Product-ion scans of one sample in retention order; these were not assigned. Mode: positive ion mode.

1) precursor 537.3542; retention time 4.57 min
110.070,27
150.104,6
156.077,100
157.082,10
173.133,4
237.161,5
283.204,4
319.206,4
337.249,21
338.260,6
446.318,16
492.321,44
493.325,15
494.343,4
510.332,19
511.336,15
512.336,5
528.340,26
529.351,10
537.347,5

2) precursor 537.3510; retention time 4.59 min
110.072,37
156.077,100
157.079,11
319.238,5
337.252,11
338.253,4
446.315,7
492.322,30
493.325,11
510.333,25
511.332,5
528.345,16
529.344,8

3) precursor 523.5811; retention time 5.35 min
98.976,21
105.071,100
110.974,23
124.998,23
126.971,38
143.005,38
161.007,32
185.020,28
203.030,32
226.919,21
237.042,41
263.056,67
409.123,21
409.165,60
425.133,55
476.003,30

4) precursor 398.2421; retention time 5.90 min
115.090,3
115.960,10
116.969,5
133.971,7
148.962,5
151.980,5
243.947,3
245.945,3
246.921,6
247.939,4
250.990,5
251.944,3
319.194,3
319.819,3
321.206,4
337.209,5
339.217,13
373.946,3
391.975,5
393.970,5
398.238,100

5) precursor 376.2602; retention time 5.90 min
125.070,10
182.018,5
190.133,6
191.119,8
208.140,11
209.128,27
218.128,11
219.112,6
264.256,5
275.183,15
276.181,5
292.201,28
293.186,32
302.190,30
303.196,6
313.204,7
331.226,5
358.246,7
376.258,100

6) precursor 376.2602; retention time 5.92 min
125.067,2
191.116,4
208.144,9
209.127,22
210.127,3
218.129,11
219.117,5
274.195,3
275.175,19
292.162,3
292.203,33
293.187,18
294.195,4
302.184,44
303.192,5
331.953,2
343.230,2
358.254,3
376.258,100

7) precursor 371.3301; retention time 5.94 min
109.100,5
211.203,6
268.264,100
269.269,19
313.933,5
336.953,4

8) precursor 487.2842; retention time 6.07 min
104.107,55
125.006,7
146.981,12
162.941,7
176.991,6
180.955,11
183.910,7
184.056,6
184.073,13
198.970,7
216.982,15
240.108,10
244.039,8
285.240,41
296.943,6
334.961,7
387.190,9
421.160,9
431.217,100
432.219,13
450.298,11
468.303,6
483.121,7

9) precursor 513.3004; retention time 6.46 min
86.098,5
104.107,40
123.116,5
146.983,19
163.016,5
176.993,5
184.070,10
192.956,5
198.967,6
216.980,5
228.973,6
240.101,7
311.183,6
311.258,35
447.179,5
457.231,100
476.311,13

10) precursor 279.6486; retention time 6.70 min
86.097,7
98.985,10
104.109,18
110.977,26
118.921,15
125.000,58
128.990,7
131.003,13
136.930,38
149.025,7
154.943,21
162.949,12
165.001,7
166.063,19
172.951,34
180.956,17
181.025,32
184.073,100
190.963,32
192.959,15
195.911,13
198.968,24
201.924,8
203.060,11
204.936,7
216.979,32
228.977,11
240.100,40

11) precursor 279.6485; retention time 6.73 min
86.098,21
98.984,20
104.109,23
110.977,7
112.990,10
118.921,13
125.000,47
126.004,5
136.930,24
137.025,4
145.018,5
151.010,5
154.942,24
162.944,28
166.063,6
172.952,19
180.954,12
181.029,12
184.073,100
190.964,32
192.957,8
198.963,14
210.969,7
216.979,21
228.977,6
239.095,5
240.099,29

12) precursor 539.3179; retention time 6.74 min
81.073,4
86.100,13
104.109,13
109.103,5
133.100,6
146.982,100
181.027,8
184.073,18
240.100,17
263.238,6
337.204,4
337.273,92
338.275,7
473.193,6
483.246,46
484.254,5
502.259,5

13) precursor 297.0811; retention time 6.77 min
79.055,7
123.084,7
192.983,7
207.033,10
223.030,14
225.046,46
227.021,16
235.037,7
248.984,18
250.986,7
255.999,17
265.021,34
266.017,11
266.968,13
266.997,87
267.993,17
269.003,11
276.978,7
281.053,28
282.049,15
282.987,10
283.029,100
284.036,12
285.024,13

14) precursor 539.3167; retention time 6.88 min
104.107,43
146.982,19
184.073,10
240.099,5
319.191,5
337.205,8
337.273,20
455.187,4
473.197,14
483.248,100
484.253,5
502.329,15

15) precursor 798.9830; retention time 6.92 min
104.107,100
105.109,5
184.073,16
240.103,7
337.273,10
473.198,7
483.249,32
484.250,5
502.333,17
520.341,12
521.343,5
539.316,5
542.321,23
543.327,5
558.286,5

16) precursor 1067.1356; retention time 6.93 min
104.107,34
184.073,47
483.246,6
484.251,6
502.329,7
520.339,100
521.342,34
522.342,7
542.324,8
543.322,10
544.339,40
545.342,19
697.240,5
1063.666,6
1064.669,6

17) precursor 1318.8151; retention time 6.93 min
104.107,100
105.111,9
184.072,6
483.248,18
502.327,5
520.346,24
521.346,5
534.354,18
535.367,6
539.313,10
542.320,66
543.321,18
544.328,7
798.983,6
799.487,4
974.515,5
1058.658,5
1059.161,8
1059.636,6
1061.654,9
1062.632,4

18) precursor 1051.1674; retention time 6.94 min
104.108,100
184.072,55
198.088,6
386.062,5
483.248,46
484.254,16
502.325,14
520.240,4
520.340,93
521.342,29
534.365,6
542.319,63
543.322,29
544.333,9
1039.647,5
1040.664,8

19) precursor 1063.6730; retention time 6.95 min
104.108,32
184.073,51
483.248,15
502.329,5
520.339,100
521.343,26
522.347,5
526.331,4
542.321,28
543.326,10
544.339,92
545.343,25
546.346,4
1063.667,14

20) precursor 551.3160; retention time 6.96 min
104.107,100
105.111,6
163.016,6
181.025,13
184.074,54
198.969,5
216.981,10
240.097,14
258.041,8
314.064,5
319.197,9
337.206,8
337.267,8
343.194,26
344.195,12
361.208,8
443.260,5
455.187,5
473.198,22
479.183,17
480.191,6
497.196,11
498.204,5
502.263,6
502.331,28
503.328,6
526.327,16
527.331,8

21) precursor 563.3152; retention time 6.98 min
104.108,61
146.982,17
184.072,25
240.101,5
343.194,13
361.274,5
383.255,5
479.184,7
497.197,5
507.248,100
508.252,9
526.331,5

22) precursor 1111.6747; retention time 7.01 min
104.106,64
184.074,38
211.152,7
483.245,11
507.245,31
508.245,12
509.261,7
520.340,11
526.331,6
531.252,12
541.321,5
542.316,23
543.327,8
544.344,67
545.348,14
546.346,10
550.329,8
566.322,49
567.333,22
568.341,100
569.345,15
570.332,6
590.314,18
591.327,9

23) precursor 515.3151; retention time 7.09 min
104.108,15
146.982,69
181.028,6
184.073,9
239.237,5
240.100,24
241.101,4
257.250,7
313.274,100
314.274,7
322.962,4
364.023,6
449.200,4
459.247,40

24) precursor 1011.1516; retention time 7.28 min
104.107,37
459.249,39
460.252,6
496.339,4
510.354,5
518.321,100
519.324,20
1011.148,4

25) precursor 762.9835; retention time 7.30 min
104.107,100
105.111,5
184.073,14
313.273,9
459.248,28
460.252,4
478.329,17
479.327,6
485.780,4
496.342,10
515.315,9
515.815,6
518.322,18
519.326,5
534.284,5

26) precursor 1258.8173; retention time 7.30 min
104.108,100
105.109,5
184.073,5
459.249,19
478.329,4
496.339,14
497.344,4
510.357,23
511.359,8
515.314,11
515.816,9
518.321,77
519.326,17
599.437,5
762.980,19
763.481,19
763.980,6
926.519,7
1010.648,39
1011.149,41
1011.649,24
1012.155,12
1012.649,5
1013.650,26
1014.657,11
1258.812,9

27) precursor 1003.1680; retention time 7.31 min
104.108,29
184.073,25
459.247,21
460.250,6
478.328,5
496.339,100
497.343,25
498.345,6
518.321,62
519.323,19
520.329,4
991.672,9
992.675,4

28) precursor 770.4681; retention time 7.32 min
104.107,41
184.074,100
185.077,5
378.989,16
459.248,7
478.326,15
496.340,68
497.342,20
552.262,7
673.248,9

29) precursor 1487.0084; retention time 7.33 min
104.108,8
184.073,11
496.340,100
497.343,30
498.342,4
991.669,38
992.670,20
993.674,8

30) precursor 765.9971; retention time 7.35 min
104.107,100
105.112,7
184.073,22
313.274,11
459.247,57
460.251,18
478.330,14
479.322,5
496.338,14
515.316,6
518.321,52
519.322,14
520.326,4

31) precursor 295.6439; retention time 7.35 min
104.108,20
113.966,6
124.999,7
164.985,6
170.915,6
184.072,44
184.928,7
185.077,6
186.929,6
188.926,13
196.929,15
202.939,14
210.947,6
211.941,7
214.940,46
223.995,6
231.927,15
236.990,6
237.992,37
244.951,8
252.958,9
256.002,100
258.006,12
260.010,7
270.967,7
272.993,28
274.011,17
281.011,8

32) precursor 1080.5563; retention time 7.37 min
104.107,92
105.109,14
198.090,7
316.988,17
378.982,20
408.991,7
435.010,11
459.248,45
460.250,7
478.325,19
479.324,7
496.336,18
497.343,17
518.320,100
519.329,37
585.233,15
587.232,12
653.351,6
673.246,26
674.244,12
688.265,7
688.325,47
689.330,17
690.316,16
691.334,7
1044.590,66
1045.585,31
1046.601,10

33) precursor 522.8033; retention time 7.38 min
104.108,34
125.000,9
184.074,100
185.075,6
214.939,5
240.099,6
256.006,7
313.273,5
353.989,4
419.249,5
460.247,7
461.255,14
478.330,18
479.330,7
494.234,7
496.232,5
496.337,5
520.331,5

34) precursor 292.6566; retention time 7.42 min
91.057,4
95.087,9
98.982,6
104.105,24
110.975,6
112.991,17
125.000,33
131.004,13
136.931,24
154.941,18
162.946,18
172.954,8
180.957,12
181.025,8
184.036,4
184.074,100
190.964,9
192.960,12
198.964,18
210.968,10
216.976,21
226.022,4
228.978,13
240.099,10

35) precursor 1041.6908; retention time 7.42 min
104.107,40
105.109,6
120.080,4
184.074,94
258.109,6
459.243,8
460.253,5
478.328,5
496.341,84
497.339,25
498.341,5
518.318,14
519.329,4
528.345,4
529.351,5
546.354,100
547.360,21
548.357,5
560.360,5

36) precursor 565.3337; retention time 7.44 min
104.108,53
146.977,5
184.073,24
240.096,6
251.067,5
259.915,5
264.053,5
295.882,5
301.672,5
337.199,6
345.201,5
363.283,10
385.265,7
475.219,6
509.262,100
510.267,10
528.310,6
528.347,14
565.334,6

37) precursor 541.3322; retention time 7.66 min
104.108,68
146.982,22
184.074,13
216.980,8
240.101,7
339.220,5
339.290,26
475.212,15
485.265,100
486.268,9
504.281,4
504.345,16
505.349,6

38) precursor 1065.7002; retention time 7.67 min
104.108,24
485.264,35
486.267,6
522.359,7
544.337,100
545.341,22

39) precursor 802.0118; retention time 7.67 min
104.107,100
105.111,6
184.073,20
240.100,8
261.127,4
339.292,10
475.224,7
485.263,55
486.273,11
504.341,20
505.360,5
522.361,11
523.351,5
536.371,5
541.341,5
544.336,43
545.332,9
560.301,7
581.178,5
802.021,5

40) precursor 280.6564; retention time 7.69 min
86.095,5
104.107,56
105.110,6
112.991,29
118.920,14
125.001,26
131.001,13
135.928,7
136.932,27
149.012,10
154.942,30
162.948,27
163.019,6
165.021,4
166.062,7
172.952,21
180.955,19
184.074,100
190.962,19
192.955,15
198.968,25
210.969,9
214.963,4
216.980,30
228.979,22
244.024,6

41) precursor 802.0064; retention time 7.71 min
86.099,4
104.108,100
146.982,4
184.071,11
339.294,7
475.213,6
485.263,41
486.268,12
504.347,15
505.352,8
522.352,10
541.324,9
544.334,25
545.346,6
560.305,4

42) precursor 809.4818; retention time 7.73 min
104.109,38
184.074,100
185.076,9
378.984,8
485.254,7
486.279,5
504.341,12
505.344,7
522.266,4
522.353,55
523.363,17
544.339,10
545.339,5
699.252,5

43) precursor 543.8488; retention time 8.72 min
104.107,49
146.983,24
163.019,5
184.072,9
240.098,4
341.305,26
477.227,6
487.278,100
488.283,15
506.290,5
506.359,14
507.369,6

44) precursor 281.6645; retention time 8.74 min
104.108,37
105.110,5
112.990,26
118.920,14
125.001,13
131.004,17
135.925,7
136.929,26
149.011,6
150.044,8
154.938,11
162.946,21
166.061,5
172.952,10
180.960,16
184.074,100
190.965,27
198.970,23
210.967,14
214.963,7
216.978,39
224.104,9
228.978,11
244.036,4
254.995,6
258.041,6

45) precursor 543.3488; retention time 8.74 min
104.107,63
146.983,17
184.075,12
198.967,6
216.977,6
240.098,4
334.957,7
341.304,28
342.309,5
477.230,7
487.278,100
488.284,8
506.294,6
506.360,16
507.362,4

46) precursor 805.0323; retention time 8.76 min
86.099,6
104.108,100
105.109,5
146.979,5
184.074,32
341.305,8
487.280,40
488.283,12
506.361,18
524.365,9
543.348,7
546.353,26
547.347,9

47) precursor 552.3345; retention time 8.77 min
86.098,11
104.109,27
125.002,9
163.017,6
184.074,100
185.078,5
186.079,5
211.039,7
240.099,8
254.956,5
256.008,5
256.951,6
273.001,8
274.037,5
282.006,14
300.015,8
330.019,6
341.308,7
376.004,7
378.983,8
447.292,6
506.362,37
507.358,17
522.259,6
524.262,13
524.373,17
525.383,8
540.274,8

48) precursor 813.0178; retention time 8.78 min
104.108,56
184.072,100
341.302,12
361.973,5
378.986,21
390.990,8
411.810,6
467.038,5
487.276,15
506.370,10
507.355,9
524.269,8
524.369,62
525.370,14
546.341,11
578.293,8
580.282,13
582.288,6
701.292,13

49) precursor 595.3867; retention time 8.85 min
104.107,6
132.960,4
184.076,13
216.975,4
240.099,3
295.171,4
412.086,4
509.254,4
595.385,100

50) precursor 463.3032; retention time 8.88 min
127.034,2
171.057,2
183.011,2
218.076,2
243.124,2
294.315,17
312.326,4
336.172,2
338.163,2
377.206,4
463.303,100

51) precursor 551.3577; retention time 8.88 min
184.073,21
206.987,3
218.073,3
279.046,2
308.855,2
321.219,4
551.353,100

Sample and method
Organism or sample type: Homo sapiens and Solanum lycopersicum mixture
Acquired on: maXis
Study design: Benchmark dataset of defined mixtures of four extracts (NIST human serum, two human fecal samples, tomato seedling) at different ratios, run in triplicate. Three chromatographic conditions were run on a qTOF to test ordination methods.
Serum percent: 100
Material: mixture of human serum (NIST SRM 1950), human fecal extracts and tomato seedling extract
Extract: 70/30 methanol/water, SPE Oasis HLB
Title: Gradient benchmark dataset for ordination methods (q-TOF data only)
